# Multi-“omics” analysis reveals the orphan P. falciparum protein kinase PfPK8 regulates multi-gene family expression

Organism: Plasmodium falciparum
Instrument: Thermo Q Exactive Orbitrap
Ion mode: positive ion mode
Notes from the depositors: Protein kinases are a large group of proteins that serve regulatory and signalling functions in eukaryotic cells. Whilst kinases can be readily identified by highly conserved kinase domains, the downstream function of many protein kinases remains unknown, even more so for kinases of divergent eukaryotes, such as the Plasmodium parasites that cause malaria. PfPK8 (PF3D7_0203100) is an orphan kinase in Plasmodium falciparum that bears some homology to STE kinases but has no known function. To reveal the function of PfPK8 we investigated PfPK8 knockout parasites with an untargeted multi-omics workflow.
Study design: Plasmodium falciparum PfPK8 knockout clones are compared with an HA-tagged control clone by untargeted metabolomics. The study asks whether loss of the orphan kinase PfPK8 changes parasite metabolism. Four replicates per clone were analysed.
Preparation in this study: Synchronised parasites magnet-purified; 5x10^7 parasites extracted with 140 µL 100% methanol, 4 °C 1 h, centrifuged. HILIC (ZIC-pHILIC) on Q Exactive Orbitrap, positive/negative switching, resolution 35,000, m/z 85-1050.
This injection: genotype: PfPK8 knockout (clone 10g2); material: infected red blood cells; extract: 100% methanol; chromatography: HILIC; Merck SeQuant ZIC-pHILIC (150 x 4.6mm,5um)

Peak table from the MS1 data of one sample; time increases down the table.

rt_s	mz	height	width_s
602	258.279	5.6e5	24
602	340.216	5.2e5	6
602	977.383	4.7e5	20
602	177.091	3.2e5	13
602	88.076	3.1e5	9
602	172.170	1.9e5	6
602	243.106	1.8e5	11
602	499.244	1.8e5	8
603	244.154	4.3e5	5
603	566.251	4.3e5	5
603	241.154	4.1e5	9
603	399.189	4.0e5	10
603	477.315	3.5e5	10
603	221.096	3.4e5	11
603	746.512	2.3e5	34
603	985.672	1.3e5	12
604	239.207	8.1e5	13
604	455.217	4.6e5	6
604	198.149	3.5e5	5
604	805.851	3.3e5	11
606	835.852	3.7e5	10
606	716.521	3.0e5	8
607	137.050	3.2e5	11
607	123.055	3.0e5	8
607	217.108	2.9e5	38
607	1098.484	1.7e5	12
608	384.188	1.8e5	10
608	788.546	1.5e5	6
609	138.043	6.1e5	8
609	329.182	4.2e5	12
609	229.155	3.7e5	9
609	190.107	2.8e5	19
609	478.136	2.4e5	7
610	477.261	1.1e6	16
610	515.161	1.1e6	90
610	549.748	6.4e5	17
610	302.125	5.3e5	7
610	104.071	3.4e5	7
610	748.578	1.8e5	9
610	501.185	1.7e5	9
